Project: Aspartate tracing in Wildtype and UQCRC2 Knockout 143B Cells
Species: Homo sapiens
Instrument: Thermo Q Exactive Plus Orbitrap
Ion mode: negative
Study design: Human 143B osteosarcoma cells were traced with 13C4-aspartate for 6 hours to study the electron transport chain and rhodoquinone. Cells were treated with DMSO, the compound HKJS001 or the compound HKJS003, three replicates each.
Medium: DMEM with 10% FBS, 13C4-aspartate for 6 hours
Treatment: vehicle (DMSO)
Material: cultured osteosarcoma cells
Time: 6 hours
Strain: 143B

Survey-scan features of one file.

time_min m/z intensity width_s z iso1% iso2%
10.53 125.899 8.2e4 6 - - -
10.53 215.128 4.0e4 33 - - -
10.53 325.065 3.7e4 13 - - -
10.55 220.899 4.0e4 31 - - -
10.56 402.010 6.5e4 15 - - -
10.58 308.057 1.6e5 91 - - -
10.58 80.964 9.4e4 6 - - -
10.58 356.861 6.6e4 40 - - -
10.58 276.091 6.0e4 12 - - -
10.58 198.904 4.8e4 29 - - -
10.58 275.872 4.4e4 44 - - -
10.58 196.928 3.0e4 23 - - -
10.58 198.892 2.6e4 20 - - -
10.58 392.870 2.6e4 26 - - -
10.58 109.064 2.5e4 7 - - -
10.60 90.932 3.9e4 34 - - -
10.60 108.020 3.7e4 17 - - -
10.60 138.946 2.8e4 22 - - -
10.60 211.169 2.7e4 63 - - -
10.61 271.057 5.9e4 13 - - -
10.61 336.887 5.2e4 51 - - -
10.63 216.915 1.1e5 51 - - -
10.63 125.899 9.3e4 6 - - -
10.63 276.895 4.7e4 36 - - -
10.63 352.849 4.6e4 44 1 29 -
10.63 428.016 2.5e4 36 - - -
10.65 289.067 8.2e4 13 - - -
10.65 252.924 5.6e4 38 - - -
10.65 107.933 4.5e4 109 - - -
10.65 426.035 3.1e4 63 - - -
10.65 158.943 2.6e4 34 - - -
10.65 179.070 2.5e4 6 - - -
10.65 238.897 5.6e4 41 - - -
10.65 294.893 2.4e4 38 - - -
10.67 132.867 9.5e4 6 - - -
10.67 182.058 3.0e4 10 - - -
10.67 150.055 2.8e4 10 - - -
10.67 127.050 2.5e4 10 - - -
10.70 125.899 1.1e5 7 - - -
10.70 312.891 4.0e4 23 - - -
10.70 215.165 2.7e4 7 - - -
10.70 201.149 2.4e4 7 - - -
10.72 157.116 6.6e4 10 - - -
10.72 465.982 2.5e4 12 - - -
10.72 97.064 2.4e4 13 - - -
10.72 256.895 2.4e4 7 - - -
10.72 98.972 2.3e4 6 - - -
10.75 338.066 1.4e5 13 1 14 -
10.75 80.964 1.1e5 7 - - -
10.75 234.913 1.1e5 47 - - -
10.75 118.997 9.4e4 15 - - -
10.75 328.058 4.6e4 60 - - -
10.75 118.040 2.9e4 6 - - -
10.75 184.097 2.8e4 17 - - -
10.75 82.953 2.6e4 16 - - -
10.75 142.094 2.4e4 25 - - -
10.77 153.054 3.1e4 10 - - -
10.77 294.880 2.5e4 22 - - -
10.80 164.107 3.1e4 13 - - -
10.82 649.100 3.4e4 16 - - -
10.82 214.189 2.6e4 9 - - -
10.82 172.097 2.3e4 7 - - -
10.84 709.122 6.0e4 17 - - -
10.84 304.060 3.4e4 20 - - -
10.84 99.019 3.1e4 25 - - -
10.84 127.050 2.9e4 9 - - -
10.84 72.008 2.4e4 9 - - -
10.87 668.064 1.5e5 16 - - -
10.87 614.155 1.3e5 14 - - -
10.87 731.095 5.9e4 15 - - -
10.87 634.131 4.9e4 17 - - -
10.87 84.008 4.6e4 61 - - -
10.87 670.062 4.5e4 16 - - -
10.87 198.149 3.1e4 6 - - -
10.87 102.063 2.4e4 9 - - -
10.87 236.023 1.4e5 13 1 10 -
10.87 406.001 3.3e4 19 - - -
10.87 655.109 2.4e4 16 - - -
10.89 141.018 2.9e4 17 - - -
10.89 109.028 2.9e4 16 - - -
10.90 633.128 2.0e5 15 - - -
10.90 333.028 3.6e4 15 - - -
10.90 615.156 2.5e4 15 1 54 -
10.92 669.060 1.6e5 16 - - -
10.92 157.116 6.8e4 19 - - -
10.92 108.020 3.7e4 6 - - -
10.92 97.064 3.1e4 6 - - -
10.92 338.005 2.7e4 26 - - -
10.92 229.144 2.5e4 13 - - -
10.92 256.861 2.3e4 51 - - -
10.92 671.057 3.1e4 17 - - -
10.92 610.113 2.7e4 15 - - -
10.94 107.035 1.9e5 13 - - -
10.94 132.055 1.7e5 13 - - -
10.94 118.040 6.3e4 10 - - -
10.94 95.024 4.5e4 38 - - -
10.94 150.066 3.6e4 7 - - -
10.94 105.054 3.1e4 16 - - -
10.94 183.065 2.6e4 22 - - -
10.97 125.899 9.3e4 6 - - -
10.97 588.075 6.5e4 16 1 24 -
10.97 154.946 3.8e4 47 - - -
10.97 273.883 3.4e4 35 - - -
10.97 198.113 3.1e4 31 - - -
10.97 165.055 2.9e4 15 - - -
10.97 152.070 2.8e4 22 - - -
10.97 77.968 2.7e4 38 - - -
10.97 214.188 2.4e4 7 - - -
10.99 98.023 1.9e5 13 - - -
10.99 127.039 4.7e4 118 - - -
10.99 166.974 4.5e4 15 - - -
10.99 243.062 3.2e4 12 - - -
10.99 138.946 2.6e4 7 - - -
10.99 119.034 2.6e4 7 - - -
10.99 99.080 2.5e4 19 - - -
10.99 139.039 2.4e4 16 - - -
11.01 176.889 2.3e4 7 - - -
11.02 273.001 2.7e4 13 - - -
11.04 189.003 1.3e5 15 - - -
11.04 251.070 6.7e4 15 - - -
11.04 168.980 5.8e4 17 - - -
11.04 108.020 3.4e4 9 - - -
11.04 127.002 2.6e4 15 - - -
11.04 350.860 2.3e4 34 - - -
11.06 88.987 2.1e5 15 - - -
11.06 272.883 1.6e5 35 - - -
11.06 113.034 7.9e4 20 - - -
11.06 157.128 7.8e4 22 - - -
11.06 233.059 5.0e4 13 - - -
11.06 214.070 4.3e4 10 - - -
11.06 133.086 4.1e4 86 - - -
11.06 265.086 3.6e4 12 - - -
11.06 81.044 3.5e4 9 - - -
11.06 346.982 3.4e4 13 - - -
11.06 259.012 3.0e4 23 - - -
11.06 288.949 2.5e4 12 - - -
11.07 310.854 3.7e4 15 - - -
11.09 194.900 3.7e4 16 - - -
11.09 78.965 2.5e4 9 - - -
11.09 402.994 4.0e4 22 - - -
11.09 241.011 2.6e4 26 - - -
11.11 132.055 1.9e5 6 - - -
11.11 504.929 1.5e5 20 1 28 16
11.11 83.024 1.1e5 9 - - -
11.11 118.040 9.9e4 6 - - -
11.11 148.050 9.9e4 7 - - -
11.11 122.035 9.2e4 15 - - -
11.11 130.040 8.7e4 6 - - -
11.11 91.029 8.3e4 16 - - -
11.11 121.051 7.3e4 9 - - -
11.11 92.024 7.0e4 17 - - -
11.11 134.035 6.6e4 6 - - -
11.11 133.051 6.0e4 13 - - -
11.11 105.044 5.8e4 6 - - -
11.11 312.855 5.3e4 13 - - -
11.11 248.060 5.3e4 13 - - -
11.11 296.820 4.8e4 20 - - -
11.11 230.049 4.4e4 11 - - -
11.11 309.856 4.1e4 10 - - -
11.11 144.055 3.9e4 6 - - -
11.11 187.061 3.8e4 9 - - -
11.11 150.055 3.7e4 10 - - -
11.11 251.961 3.3e4 17 - - -
11.11 306.857 2.8e4 13 - - -
11.11 171.909 2.8e4 15 - - -
11.11 122.043 2.3e4 9 - - -
11.12 275.017 1.7e5 21 - - -
11.14 98.023 2.0e5 34 - - -
11.14 485.971 9.7e4 19 - - -
11.14 136.050 7.5e4 6 - - -
11.14 602.906 4.8e4 19 - - -
11.14 269.039 3.7e4 12 - - -
11.14 156.102 3.5e4 39 - - -
11.14 88.003 3.3e4 35 - - -
11.14 374.942 2.7e4 12 - - -
11.14 556.911 3.8e4 35 - - -
11.14 228.920 2.8e4 14 - - -
11.16 80.964 9.6e4 17 - - -
11.16 458.948 4.3e4 38 - - -
11.16 116.034 3.6e4 74 - - -
11.16 345.024 2.6e4 13 - - -
11.18 442.017 6.7e4 16 - - -
11.18 168.989 3.1e4 12 - - -
11.18 153.055 3.0e4 41 - - -
11.18 189.039 2.9e4 12 - - -
11.18 198.113 2.4e4 7 - - -
11.19 478.922 3.1e4 26 - - -
11.21 398.955 5.6e4 26 - - -
11.21 252.915 3.4e4 16 - - -
11.21 144.073 3.3e4 84 - - -
11.21 254.903 3.2e4 16 - - -
11.21 195.138 2.9e4 57 - - -
11.21 438.914 2.9e4 20 - - -
11.21 678.984 2.4e4 16 - - -
11.23 117.927 1.9e5 36 - - -
11.23 174.936 1.8e5 17 - - -
11.23 339.992 1.7e5 22 - - -
11.23 98.954 1.2e5 17 - - -
11.23 157.115 7.1e4 15 - - -
11.23 157.128 7.0e4 22 - - -
11.23 134.035 4.4e4 7 - - -
11.23 151.075 4.1e4 55 - - -
11.23 290.967 4.0e4 13 - - -
11.23 237.134 3.6e4 11 - - -
11.23 187.106 2.5e4 6 - - -
11.26 340.992 6.5e4 20 1 7 -
11.26 216.909 5.5e4 10 - - -
11.26 108.020 4.3e4 12 - - -
11.26 436.955 3.6e4 13 - - -
11.26 308.048 3.6e4 19 - - -
11.26 133.065 3.4e4 50 - - -
11.26 152.070 3.1e4 23 - - -
11.26 115.919 2.5e4 9 - - -
11.28 196.884 1.9e5 16 - - -
11.28 360.970 1.5e5 33 - - -
11.28 194.936 1.0e5 19 - - -
11.28 458.935 6.3e4 16 - - -
11.28 136.939 4.7e4 15 - - -
11.28 187.133 4.6e4 98 - - -
11.28 191.010 4.5e4 7 - - -
11.28 105.044 2.9e4 7 - - -
11.28 156.138 2.7e4 16 - - -
11.28 186.157 2.7e4 10 - - -
11.28 165.055 2.7e4 15 - - -
11.28 140.034 2.4e4 23 - - -
11.28 480.916 2.4e4 9 - - -
11.29 404.043 9.8e4 19 1 12 -
11.31 80.964 1.1e5 44 - - -
11.31 112.011 8.1e4 29 - - -
11.31 216.918 4.2e4 15 - - -
11.31 376.944 2.8e4 32 - - -
11.33 118.941 6.9e4 16 - - -
11.33 147.029 4.8e4 31 - - -
11.33 191.026 4.2e4 32 - - -
11.33 111.080 3.0e4 12 - - -
11.33 191.107 2.9e4 16 - - -
11.33 128.070 2.7e4 6 - - -
11.33 119.034 2.4e4 16 - - -
11.33 482.980 2.4e4 20 - - -
11.33 353.899 4.0e4 13 1 18 -
11.35 117.927 1.9e5 7 - - -
11.35 177.022 9.1e4 17 - - -
11.35 157.128 6.8e4 36 - - -
11.35 115.021 6.5e4 25 - - -
11.35 133.031 6.1e4 16 - - -
11.35 130.021 4.9e4 16 - - -
11.35 214.070 4.4e4 36 - - -
11.35 126.091 2.7e4 22 - - -
11.35 137.939 2.5e4 16 - - -
11.38 481.977 2.0e5 20 - - -
11.38 212.988 3.7e4 15 - - -
11.38 113.014 2.9e4 13 - - -
11.38 127.050 2.5e4 6 - - -
11.40 194.029 1.1e5 42 - - -
11.40 138.969 4.8e4 22 - - -
11.40 290.945 4.6e4 34 - - -
11.40 251.469 3.4e4 19 - - -
11.40 105.018 3.0e4 16 - - -
11.40 99.019 2.8e4 29 - - -
11.40 120.044 2.6e4 26 - - -
11.40 187.106 2.4e4 10 - - -
11.40 198.113 2.4e4 9 - - -
11.43 193.025 1.4e5 34 - - -
11.43 131.034 1.4e5 38 - - -
11.43 184.954 1.3e5 32 - - -
11.43 157.050 1.2e5 6 - - -
11.43 121.051 1.1e5 6 - - -
11.43 130.040 9.7e4 6 - - -
11.43 120.055 9.7e4 6 - - -
11.43 604.070 7.7e4 15 1 23 -
11.43 133.051 7.2e4 6 - - -
11.43 105.044 6.5e4 6 - - -
11.43 136.050 6.3e4 6 - - -
11.43 372.970 5.4e4 31 - - -
11.43 368.999 5.0e4 20 - - -
11.43 186.077 4.9e4 6 - - -
11.43 191.011 4.5e4 9 - - -
11.43 150.066 4.3e4 7 - - -
11.43 273.942 4.2e4 27 - - -
11.43 137.026 3.8e4 20 - - -
11.43 503.945 3.8e4 19 - - -
11.43 189.077 3.7e4 6 - - -
11.43 158.128 3.4e4 12 - - -
11.43 81.044 3.4e4 20 - - -
11.43 360.958 3.2e4 35 - - -
11.43 149.008 3.0e4 16 - - -
11.43 157.112 2.9e4 9 - - -
11.43 228.088 2.3e4 4 - - -
11.43 294.993 8.8e4 43 1 6 -
11.45 157.013 1.1e5 16 - - -
11.45 293.997 4.0e4 15 - - -
11.48 77.968 3.5e4 31 - - -
11.48 109.028 3.0e4 20 - - -
11.48 144.065 2.7e4 12 - - -
11.50 99.924 1.3e5 44 - - -
11.50 116.933 4.6e4 98 - - -
11.50 100.039 4.3e4 130 - - -
11.50 164.115 3.1e4 31 - - -
11.52 157.115 6.9e4 22 - - -
11.52 125.899 6.8e4 7 - - -
11.55 165.055 3.2e4 12 - - -
11.55 150.055 2.6e4 7 - - -
11.55 134.959 2.4e4 10 - - -
11.55 214.189 2.3e4 16 - - -
11.57 108.020 3.3e4 9 - - -
11.57 115.919 3.0e4 15 - - -
11.58 304.078 5.6e4 12 1 9 -
11.60 148.050 6.8e4 6 - - -
11.60 125.898 6.4e4 9 - - -
11.60 136.050 5.4e4 6 - - -
11.60 105.044 4.2e4 6 - - -
11.60 191.012 3.2e4 9 - - -
11.60 286.068 3.2e4 15 - - -
11.60 150.066 3.0e4 6 - - -
11.60 124.050 2.6e4 6 - - -
11.62 131.081 3.4e4 19 - - -
11.62 231.014 2.6e4 13 - - -
11.62 252.924 2.5e4 50 - - -
11.65 74.992 1.4e5 82 - - -
11.65 198.904 2.8e4 25 - - -
11.65 170.899 2.5e4 20 - - -
11.67 101.023 1.9e5 6 - - -
11.67 157.116 6.6e4 16 - - -
11.67 137.949 3.2e4 50 - - -
11.67 187.107 2.4e4 9 - - -
11.69 422.087 1.2e5 13 1 18 -
11.69 135.970 2.4e4 16 - - -
11.72 154.997 3.7e4 19 - - -
11.72 214.926 2.7e4 23 - - -
11.74 108.020 3.6e4 7 - - -
11.74 197.154 3.3e4 42 - - -
11.74 139.039 2.8e4 22 - - -
11.74 126.091 2.7e4 9 - - -
11.74 191.107 2.5e4 7 - - -
11.74 177.091 2.3e4 12 - - -
11.77 98.023 2.1e5 68 - - -
11.77 148.050 8.6e4 4 - - -
11.77 120.055 7.5e4 6 - - -
11.77 91.029 7.0e4 10 - - -
11.77 157.116 6.6e4 6 - - -
11.77 216.915 6.4e4 55 - - -
11.77 118.040 6.0e4 10 - - -
11.77 187.061 3.0e4 6 - - -
11.77 153.054 2.7e4 15 - - -
11.77 157.131 2.6e4 9 - - -
11.77 211.170 2.6e4 22 - - -
11.79 136.948 1.7e5 98 - - -
11.79 161.008 9.8e4 16 - - -
11.79 99.007 4.7e4 34 - - -
11.79 108.020 3.1e4 7 - - -
11.79 165.055 2.7e4 13 - - -
11.82 73.028 1.8e5 134 - - -
11.82 114.933 1.8e5 44 - - -
11.82 125.899 8.9e4 12 - - -
11.82 105.935 8.5e4 143 - - -
11.82 157.129 6.8e4 19 - - -
11.82 150.001 3.7e4 80 - - -
11.82 84.008 3.1e4 44 - - -
11.82 119.034 2.8e4 23 - - -
11.82 139.006 2.7e4 31 - - -
11.82 112.998 2.7e4 7 - - -
11.84 157.115 6.7e4 15 - - -
11.84 214.070 4.9e4 95 - - -
11.84 152.070 3.8e4 32 - - -
11.84 179.070 2.5e4 6 - - -
11.84 149.008 2.5e4 28 - - -
11.86 137.096 4.1e4 150 - - -
11.86 116.933 3.9e4 10 - - -
11.86 154.959 3.0e4 16 - - -
11.86 245.030 2.3e4 26 - - -
11.89 137.891 3.0e4 35 - - -
11.89 129.037 2.8e4 25 - - -
11.89 118.008 2.6e4 26 - - -
11.91 99.924 1.7e5 76 - - -
11.91 295.831 5.8e4 35 - - -
11.91 144.073 3.1e4 7 - - -
11.91 91.930 2.4e4 6 - - -
11.94 238.897 4.0e4 63 - - -
11.94 138.946 2.5e4 29 - - -
11.96 157.128 6.7e4 20 - - -
11.99 196.928 3.5e4 66 - - -
11.99 99.080 3.1e4 17 - - -
11.99 109.028 2.8e4 20 - - -
11.99 132.866 2.3e4 6 - - -
12.01 107.035 2.0e5 6 - - -
12.01 132.055 1.6e5 6 - - -
12.01 83.024 1.0e5 9 - - -
12.01 148.050 7.9e4 6 - - -
12.01 91.029 7.0e4 9 - - -
12.01 122.035 6.7e4 4 - - -
12.01 118.040 6.5e4 6 - - -
12.01 125.899 5.4e4 9 - - -
12.01 116.933 3.7e4 6 - - -
12.01 124.050 3.1e4 9 - - -
12.01 211.170 2.8e4 22 - - -
12.03 136.948 1.8e5 111 - - -
12.03 136.050 5.9e4 9 - - -
12.03 194.939 4.5e4 69 - - -
12.03 88.003 4.2e4 87 - - -
12.03 84.008 3.9e4 17 - - -
